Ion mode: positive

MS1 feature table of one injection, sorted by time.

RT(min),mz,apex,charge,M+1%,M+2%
13.50,241.885,4.3e1,-,-,-
13.50,443.330,2.8e1,-,-,-
13.51,578.201,1.4e1,-,-,-
13.52,506.266,2.3e1,-,-,-
13.52,245.885,1.8e1,-,-,-
13.53,111.520,6.1e1,-,-,-
13.53,243.885,3.6e1,-,-,-
13.53,155.978,1.4e1,-,-,-
13.55,284.910,2.0e1,-,-,-
13.55,438.400,1.2e1,-,-,-
13.56,117.957,1.4e1,-,-,-
13.57,112.518,3.8e1,-,-,-
13.57,101.508,1.5e1,-,-,-
13.57,245.880,1.5e1,-,-,-
13.58,144.980,2.1e1,-,-,-
13.58,225.001,1.4e1,-,-,-
13.59,537.184,2.1e1,-,-,-
13.59,140.951,1.8e1,-,-,-
13.61,154.973,4.9e1,-,-,-
13.61,286.902,1.4e1,-,-,-
13.61,505.258,5.9e1,-,-,-
13.61,158.967,4.2e1,-,-,-
13.61,483.269,2.3e1,-,-,-
13.61,128.949,2.1e1,-,-,-
13.63,312.259,3.4e1,-,-,-
13.63,487.365,1.4e1,-,-,-
13.64,142.991,2.2e1,-,-,-
13.65,143.959,6.7e1,-,-,-
13.65,186.976,4.8e1,-,-,-
13.65,578.196,2.3e1,-,-,-
13.66,158.962,4.2e1,-,-,-
13.66,138.970,2.5e1,-,-,-
13.66,270.100,2.0e1,-,-,-
13.67,154.964,4.4e1,-,-,-
13.67,539.193,4.2e1,-,-,-
13.67,313.902,1.8e1,-,-,-
13.68,100.012,2.4e1,-,-,-
13.69,137.965,2.6e1,-,-,-
13.70,337.271,1.3e1,-,-,-
13.71,145.956,3.6e1,-,-,-
